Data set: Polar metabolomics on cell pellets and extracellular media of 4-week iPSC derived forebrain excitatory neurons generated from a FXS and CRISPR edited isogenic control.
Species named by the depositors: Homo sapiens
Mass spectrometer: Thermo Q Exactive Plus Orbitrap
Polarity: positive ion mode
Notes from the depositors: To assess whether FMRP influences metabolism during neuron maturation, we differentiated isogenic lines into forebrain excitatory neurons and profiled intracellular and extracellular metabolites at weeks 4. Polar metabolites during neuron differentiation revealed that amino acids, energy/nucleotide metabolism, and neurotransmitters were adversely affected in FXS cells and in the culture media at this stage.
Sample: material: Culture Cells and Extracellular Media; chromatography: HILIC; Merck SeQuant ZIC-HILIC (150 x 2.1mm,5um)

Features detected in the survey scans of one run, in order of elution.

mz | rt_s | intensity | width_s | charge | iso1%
83.050 | 765 | 3.7e4 | 10 | - | -
249.067 | 766 | 1.7e5 | 35 | - | -
297.041 | 766 | 8.7e4 | 20 | - | -
225.053 | 766 | 4.8e4 | 9 | - | -
132.150 | 766 | 4.7e4 | 28 | - | -
105.070 | 766 | 4.4e4 | 17 | - | -
153.077 | 766 | 4.2e4 | 75 | - | -
113.104 | 766 | 3.4e4 | 12 | - | -
88.074 | 768 | 1.0e5 | 9 | - | -
133.076 | 768 | 3.9e4 | 20 | - | -
185.092 | 769 | 7.9e4 | 116 | - | -
281.164 | 769 | 5.2e4 | 14 | - | -
223.955 | 769 | 5.1e4 | 12 | - | -
201.973 | 769 | 5.0e4 | 12 | - | -
203.184 | 769 | 4.8e4 | 52 | - | -
197.008 | 769 | 4.8e4 | 17 | - | -
228.171 | 769 | 4.7e4 | 13 | - | -
226.936 | 769 | 4.7e4 | 19 | - | -
97.065 | 769 | 4.0e4 | 7 | - | -
144.077 | 769 | 3.9e4 | 10 | - | -
204.088 | 769 | 3.9e4 | 9 | - | -
181.031 | 770 | 4.3e4 | 7 | - | -
160.116 | 770 | 4.0e4 | 16 | - | -
168.066 | 770 | 3.8e4 | 17 | - | -
160.181 | 772 | 8.3e4 | 144 | - | -
150.027 | 772 | 5.4e4 | 59 | - | -
168.102 | 772 | 5.0e4 | 33 | - | -
239.106 | 772 | 4.7e4 | 22 | - | -
126.078 | 772 | 3.7e4 | 23 | - | -
164.070 | 772 | 3.6e4 | 10 | - | -
270.148 | 772 | 3.4e4 | 13 | - | -
209.154 | 772 | 3.3e4 | 6 | - | -
397.231 | 773 | 6.8e4 | 22 | - | -
167.082 | 773 | 6.7e4 | 104 | - | -
157.989 | 773 | 5.9e4 | 58 | - | -
197.129 | 773 | 5.5e4 | 22 | - | -
387.170 | 773 | 4.4e4 | 10 | - | -
137.065 | 773 | 4.4e4 | 16 | - | -
121.076 | 773 | 4.2e4 | 10 | - | -
127.062 | 773 | 3.9e4 | 13 | - | -
159.157 | 773 | 3.7e4 | 10 | - | -
195.138 | 775 | 6.3e4 | 23 | - | -
182.024 | 775 | 6.1e4 | 96 | - | -
234.918 | 775 | 5.7e4 | 13 | - | -
198.149 | 775 | 3.6e4 | 17 | - | -
195.113 | 776 | 4.5e4 | 36 | - | -
115.076 | 776 | 4.4e4 | 22 | - | -
168.123 | 776 | 4.2e4 | 16 | - | -
123.081 | 776 | 3.4e4 | 10 | - | -
159.096 | 778 | 6.5e4 | 26 | - | -
181.122 | 778 | 4.5e4 | 13 | - | -
358.233 | 778 | 4.0e4 | 9 | - | -
94.046 | 779 | 7.1e4 | 86 | - | -
165.102 | 779 | 5.6e4 | 273 | - | -
237.081 | 781 | 2.4e5 | 29 | - | -
396.227 | 781 | 2.2e5 | 32 | - | -
175.043 | 781 | 1.1e5 | 25 | - | -
175.098 | 781 | 1.1e5 | 38 | - | -
168.068 | 781 | 1.0e5 | 14 | - | -
368.196 | 781 | 8.7e4 | 20 | - | -
182.093 | 781 | 4.9e4 | 14 | - | -
83.050 | 781 | 3.8e4 | 20 | - | -
213.075 | 782 | 2.5e5 | 19 | - | -
317.060 | 782 | 1.0e5 | 26 | - | -
276.074 | 782 | 8.6e4 | 19 | - | -
172.112 | 782 | 6.5e4 | 220 | - | -
365.176 | 782 | 5.0e4 | 7 | - | -
319.030 | 782 | 5.0e4 | 7 | - | -
240.112 | 782 | 4.8e4 | 17 | - | -
174.149 | 782 | 4.7e4 | 20 | - | -
110.097 | 782 | 4.7e4 | 30 | - | -
108.056 | 782 | 4.0e4 | 19 | - | -
371.212 | 784 | 4.8e5 | 14 | 1 | 13
238.115 | 784 | 3.7e5 | 23 | - | -
241.065 | 784 | 1.5e5 | 29 | - | -
235.057 | 784 | 1.4e5 | 26 | - | -
180.136 | 784 | 1.4e5 | 17 | - | -
114.103 | 784 | 1.1e5 | 25 | - | -
415.176 | 784 | 9.7e4 | 17 | - | -
393.182 | 784 | 9.4e4 | 16 | - | -
317.047 | 784 | 6.8e4 | 22 | - | -
253.096 | 784 | 5.8e4 | 22 | - | -
123.067 | 784 | 4.4e4 | 39 | - | -
383.217 | 784 | 4.3e4 | 32 | - | -
408.189 | 784 | 4.0e4 | 16 | - | -
159.169 | 784 | 4.0e4 | 10 | - | -
110.072 | 785 | 4.2e5 | 12 | - | -
393.194 | 785 | 1.9e5 | 16 | - | -
371.200 | 785 | 1.0e5 | 16 | - | -
131.129 | 785 | 8.5e4 | 39 | - | -
203.121 | 785 | 6.1e4 | 12 | - | -
286.310 | 785 | 5.7e4 | 89 | - | -
111.044 | 785 | 5.1e4 | 70 | - | -
259.063 | 785 | 5.1e4 | 26 | - | -
153.077 | 785 | 4.9e4 | 7 | - | -
175.104 | 786 | 2.1e5 | 22 | - | -
179.090 | 786 | 2.0e5 | 19 | - | -
259.075 | 786 | 1.5e5 | 25 | - | -
254.092 | 786 | 1.2e5 | 20 | - | -
175.193 | 786 | 1.1e5 | 14 | - | -
343.045 | 786 | 7.4e4 | 22 | - | -
180.074 | 786 | 6.9e4 | 22 | - | -
237.196 | 786 | 5.9e4 | 80 | - | -
164.070 | 786 | 4.5e4 | 26 | - | -
130.050 | 786 | 3.6e4 | 10 | - | -
218.984 | 786 | 3.6e4 | 7 | - | -
177.123 | 788 | 3.5e5 | 26 | 1 | 12
175.109 | 788 | 2.7e5 | 29 | - | -
175.131 | 788 | 1.5e5 | 28 | - | -
277.073 | 788 | 1.0e5 | 29 | - | -
201.135 | 788 | 5.9e4 | 16 | - | -
429.279 | 788 | 5.3e4 | 20 | - | -
257.039 | 788 | 5.1e4 | 14 | - | -
313.176 | 788 | 4.9e4 | 157 | - | -
106.053 | 788 | 4.3e4 | 13 | - | -
157.108 | 789 | 2.0e5 | 23 | - | -
339.041 | 789 | 5.6e4 | 23 | - | -
325.047 | 791 | 8.9e4 | 30 | - | -
309.227 | 791 | 5.5e4 | 43 | - | -
153.091 | 791 | 4.7e4 | 57 | - | -
234.149 | 791 | 4.2e4 | 13 | - | -
192.102 | 791 | 3.6e4 | 28 | - | -
175.095 | 792 | 9.8e4 | 29 | - | -
175.138 | 792 | 8.6e4 | 26 | - | -
398.232 | 792 | 4.9e4 | 16 | - | -
215.158 | 792 | 4.7e4 | 49 | - | -
105.070 | 792 | 4.3e4 | 22 | - | -
175.143 | 794 | 1.2e5 | 33 | - | -
162.113 | 794 | 7.5e4 | 102 | - | -
143.118 | 794 | 4.5e4 | 19 | - | -
272.186 | 794 | 4.2e4 | 32 | - | -
133.076 | 794 | 4.2e4 | 19 | - | -
197.096 | 794 | 4.1e4 | 7 | - | -
136.112 | 794 | 3.8e4 | 28 | - | -
128.144 | 795 | 8.2e4 | 26 | - | -
213.123 | 795 | 5.6e4 | 110 | - | -
284.206 | 795 | 4.2e4 | 23 | - | -
193.123 | 795 | 3.7e4 | 19 | - | -
159.100 | 797 | 4.7e4 | 41 | - | -
112.059 | 797 | 4.2e4 | 14 | - | -
116.082 | 798 | 5.3e4 | 35 | - | -
175.113 | 799 | 2.5e5 | 10 | - | -
232.170 | 799 | 4.9e4 | 20 | - | -
147.168 | 799 | 3.8e4 | 12 | - | -
182.118 | 801 | 4.4e4 | 73 | - | -
87.045 | 801 | 4.3e4 | 20 | - | -
223.169 | 802 | 4.7e4 | 38 | - | -
202.144 | 802 | 4.4e4 | 9 | - | -
190.144 | 802 | 4.2e4 | 17 | - | -
108.056 | 802 | 3.0e4 | 7 | - | -
178.086 | 804 | 4.0e4 | 6 | - | -
115.076 | 804 | 3.3e4 | 12 | - | -
167.118 | 805 | 5.7e4 | 147 | - | -
285.181 | 805 | 4.6e4 | 7 | - | -
214.217 | 805 | 3.8e4 | 44 | - | -
173.117 | 807 | 4.6e4 | 29 | - | -
182.081 | 807 | 4.2e4 | 32 | - | -
142.142 | 807 | 3.6e4 | 10 | - | -
160.965 | 807 | 3.5e4 | 15 | - | -
144.982 | 808 | 5.8e5 | 23 | - | -
254.175 | 808 | 6.2e4 | 89 | - | -
181.097 | 808 | 4.7e4 | 13 | - | -
133.086 | 808 | 3.8e4 | 25 | - | -
96.064 | 808 | 3.6e4 | 25 | - | -
280.169 | 810 | 5.2e4 | 25 | - | -
117.091 | 810 | 4.6e4 | 13 | - | -
123.067 | 810 | 4.6e4 | 9 | - | -
122.970 | 810 | 3.6e4 | 20 | - | -
212.165 | 811 | 4.5e4 | 49 | - | -
181.122 | 811 | 4.3e4 | 13 | - | -
143.118 | 811 | 4.3e4 | 31 | - | -
183.102 | 811 | 3.2e4 | 19 | - | -
88.073 | 813 | 5.7e4 | 33 | - | -
266.080 | 813 | 4.8e4 | 38 | - | -
194.154 | 813 | 4.5e4 | 32 | - | -
108.045 | 813 | 3.6e4 | 10 | - | -
212.033 | 814 | 4.5e4 | 58 | - | -
234.149 | 814 | 4.2e4 | 80 | - | -
127.062 | 814 | 4.0e4 | 13 | - | -
239.106 | 814 | 3.4e4 | 12 | - | -
113.091 | 815 | 6.8e4 | 39 | - | -
183.149 | 815 | 4.1e4 | 10 | - | -
258.243 | 815 | 3.8e4 | 13 | - | -
215.158 | 817 | 5.1e4 | 67 | - | -
106.052 | 817 | 4.8e4 | 26 | - | -
105.034 | 817 | 4.3e4 | 58 | - | -
193.122 | 817 | 3.7e4 | 45 | - | -
107.086 | 817 | 3.7e4 | 28 | - | -
195.138 | 817 | 3.4e4 | 13 | - | -
230.175 | 817 | 3.4e4 | 12 | - | -
201.973 | 818 | 9.1e4 | 73 | - | -
180.138 | 818 | 4.6e4 | 10 | - | -
383.217 | 818 | 4.0e4 | 12 | - | -
132.150 | 818 | 3.9e4 | 23 | - | -
206.190 | 818 | 3.9e4 | 46 | - | -
358.233 | 818 | 3.6e4 | 17 | - | -
142.098 | 818 | 3.2e4 | 12 | - | -
183.975 | 820 | 5.8e4 | 131 | - | -
137.065 | 820 | 4.8e4 | 15 | - | -
209.165 | 820 | 4.4e4 | 73 | - | -
